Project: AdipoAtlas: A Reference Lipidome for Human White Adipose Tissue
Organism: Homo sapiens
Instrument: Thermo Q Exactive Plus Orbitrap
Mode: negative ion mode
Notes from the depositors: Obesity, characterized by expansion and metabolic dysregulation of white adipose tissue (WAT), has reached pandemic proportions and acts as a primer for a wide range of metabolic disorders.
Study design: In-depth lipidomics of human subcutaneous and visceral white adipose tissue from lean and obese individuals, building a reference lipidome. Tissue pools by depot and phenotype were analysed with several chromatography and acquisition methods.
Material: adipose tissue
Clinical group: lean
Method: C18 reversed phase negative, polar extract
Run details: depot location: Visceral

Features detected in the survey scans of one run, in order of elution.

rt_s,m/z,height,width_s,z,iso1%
31,660.709,1.4e5,3,-,-
31,278.853,1.3e5,3,-,-
31,362.875,1.2e5,4,-,-
31,208.931,1.2e5,4,-,-
31,918.509,1.2e5,2,-,-
31,626.648,1.1e5,2,-,-
31,205.988,1.1e5,5,-,-
31,412.784,1.1e5,3,-,-
31,395.780,1.1e5,5,-,-
31,344.852,1.1e5,3,-,-
31,670.659,1.1e5,3,-,-
31,316.858,8.9e4,3,-,-
31,674.654,8.9e4,3,-,-
31,848.579,8.6e4,2,-,-
31,541.710,7.8e4,4,-,-
31,656.714,7.3e4,3,-,-
31,425.778,7.3e4,2,-,-
31,551.726,6.8e4,3,-,-
31,254.866,6.7e4,4,-,-
31,479.797,6.5e4,2,-,-
31,172.958,6.3e4,3,-,-
31,279.848,6.3e4,4,-,-
31,413.791,6.2e4,5,-,-
31,703.635,5.3e4,4,-,-
31,124.955,5.2e4,3,-,-
31,470.764,4.4e4,4,-,-
31,150.002,3.9e4,10,-,-
31,282.840,3.9e4,4,-,-
32,622.706,2.7e5,5,-,-
32,558.714,1.8e5,3,-,-
32,236.926,1.5e5,4,-,-
32,118.041,1.4e5,6,-,-
32,252.829,1.4e5,6,-,-
32,544.690,1.3e5,4,-,-
32,300.832,1.2e5,8,-,-
32,768.636,1.0e5,3,-,-
32,285.908,9.8e4,5,-,-
32,125.899,9.7e4,13,-,-
32,124.004,7.9e4,14,-,-
32,441.786,7.4e4,3,-,-
32,296.839,7.3e4,6,-,-
32,105.936,7.1e4,5,-,-
32,112.999,6.7e4,25,-,-
32,362.754,6.4e4,3,-,-
32,525.716,5.9e4,4,-,-
32,254.826,5.9e4,5,-,-
32,318.855,5.8e4,3,-,-
32,546.687,5.4e4,3,-,-
32,611.717,5.3e4,5,-,-
32,346.849,5.0e4,3,-,-
32,511.791,4.9e4,4,-,-
32,654.696,4.8e4,3,-,-
32,153.997,4.3e4,4,-,-
32,560.714,4.2e4,4,-,-
32,141.056,3.5e4,17,-,-
32,163.004,3.4e4,17,-,-
32,121.029,3.1e5,8,1,10
32,134.988,1.8e5,13,-,-
32,172.007,1.4e5,19,-,-
32,398.759,1.2e5,4,-,-
32,123.009,1.1e5,19,-,-
32,620.710,1.1e5,4,1,34
32,624.706,9.1e4,6,-,-
32,376.851,9.1e4,10,-,-
32,221.983,7.1e4,5,-,-
32,474.757,6.5e4,4,-,-
32,224.921,6.4e4,8,-,-
32,137.024,5.9e4,10,-,-
32,224.039,4.8e4,15,-,-
32,464.821,4.4e4,7,-,-
32,144.893,4.0e4,8,-,-
33,134.866,7.8e5,13,-,-
33,476.776,4.7e5,5,1,9
33,466.816,3.0e5,8,-,-
33,152.978,1.3e5,13,-,-
33,492.771,1.0e5,7,-,-
33,101.024,9.6e4,13,-,-
33,612.746,7.9e4,6,-,-
33,475.779,6.2e4,4,-,-
33,153.912,6.0e4,19,-,-
33,496.788,5.9e4,4,-,-
33,112.004,5.2e4,20,-,-
33,684.676,4.4e4,4,-,-
33,162.983,4.3e4,11,-,-
33,225.897,8.3e5,22,1,3
33,228.070,4.8e5,20,-,-
33,197.902,4.1e5,19,-,-
33,150.983,3.3e5,22,-,-
33,123.902,2.5e5,23,-,-
33,521.773,2.3e5,8,-,-
33,474.780,8.7e4,6,-,-
33,252.916,8.3e4,7,-,-
33,221.025,7.8e4,20,-,-
33,690.693,5.7e4,6,-,-
33,667.704,5.6e4,6,-,-
33,519.778,5.2e4,7,-,-
33,623.708,5.0e4,4,-,-
33,601.717,4.4e4,5,-,-
33,122.025,3.9e4,9,-,-
34,297.827,2.5e5,10,-,-
34,199.899,1.3e5,20,-,-
34,135.902,7.9e4,17,-,-
34,223.902,5.7e4,21,-,-
34,606.734,5.6e4,6,-,-
34,241.946,5.1e4,18,-,-
34,155.071,3.7e4,21,-,-
34,111.009,3.6e4,20,-,-
34,478.776,8.7e4,7,-,-
34,538.746,8.3e4,5,-,-
34,109.029,6.6e4,23,-,-
34,396.838,6.5e4,7,-,-
34,589.761,5.9e4,11,-,-
34,544.763,5.0e4,8,-,-
34,315.825,4.1e4,10,-,-
34,127.040,4.0e4,22,-,-
34,620.764,3.8e4,9,-,-
34,178.982,3.8e4,4,-,-
34,686.751,3.8e4,3,-,-
34,373.848,3.5e4,11,-,-
34,443.757,3.5e4,8,-,-
34,334.824,3.4e4,8,-,-
34,410.802,3.4e4,8,-,-
35,404.846,2.3e5,11,-,-
35,534.804,1.8e5,11,1,16
35,316.801,1.8e5,12,-,-
35,618.764,1.4e5,7,-,-
35,523.774,4.3e4,8,-,-
35,456.788,3.8e4,10,-,-
35,226.901,3.4e4,7,-,-
35,468.816,3.4e4,12,-,-
35,304.909,1.7e5,20,-,-
35,466.747,6.1e4,6,-,-
35,318.891,4.2e4,17,-,-
35,560.758,3.5e4,9,-,-
36,318.798,1.2e5,12,-,-
36,437.814,5.5e4,13,-,-
36,278.902,7.7e4,22,-,-
36,198.803,6.2e4,4,-,-
36,406.846,5.3e4,21,-,-
36,148.939,4.7e4,5,-,-
37,375.843,1.9e5,16,-,-
37,462.805,7.0e4,16,-,-
37,474.833,5.2e4,18,-,-
37,470.838,5.0e4,16,-,-
37,294.880,4.6e4,16,-,-
37,250.982,4.3e4,5,-,-
37,365.883,4.2e4,16,-,-
37,320.886,5.4e5,23,-,-
37,472.833,3.5e5,16,-,-
37,239.949,1.4e5,21,-,-
37,443.831,1.4e5,16,-,-
37,420.841,6.1e4,17,-,-
37,524.775,5.5e4,14,-,-
37,505.801,5.0e4,16,-,-
37,488.807,4.6e4,9,-,-
38,258.916,3.4e5,21,-,-
38,602.791,6.8e4,16,-,-
38,236.759,1.4e5,20,-,-
38,187.861,9.1e4,19,-,-
39,234.761,4.4e5,20,-,-
39,229.073,5.6e4,23,-,-
39,511.818,4.7e4,13,-,-
39,346.890,4.5e4,19,-,-
40,198.803,5.2e4,3,-,-
41,192.929,1.2e5,3,-,-
41,540.821,8.8e4,19,-,-
41,388.874,1.9e5,19,-,-
42,187.873,8.1e4,20,-,-
42,222.985,4.8e4,20,-,-
43,260.916,3.4e4,18,-,-
43,176.962,6.6e4,19,-,-
43,359.871,4.3e4,16,-,-
43,148.939,4.2e4,5,-,-
44,456.861,1.2e5,17,-,-
44,176.979,4.2e4,18,-,-
44,238.757,3.5e4,19,-,-
45,217.865,3.4e5,20,-,-
45,125.873,2.4e5,20,-,-
45,288.936,4.9e4,14,-,-
45,198.803,4.7e4,5,-,-
45,291.884,4.3e4,18,-,-
45,371.901,6.8e4,17,-,-
45,117.019,4.4e4,24,-,-
45,213.873,3.6e4,21,-,-
46,215.868,5.1e5,20,-,-
46,226.966,7.3e4,11,-,-
46,122.894,5.7e4,19,-,-
46,164.927,8.6e4,19,-,-
47,232.764,7.3e5,20,-,-
47,524.849,7.2e4,15,-,-
47,189.858,6.0e4,18,-,-
47,322.887,4.7e4,16,-,-
47,304.914,1.1e5,15,-,-
47,310.858,1.0e5,18,-,-
47,189.871,6.1e4,16,-,-
47,219.862,6.0e4,20,-,-
47,330.662,5.3e4,16,-,-
47,332.660,5.2e4,18,-,-
47,378.845,4.3e4,15,-,-
47,275.906,4.3e4,19,-,-
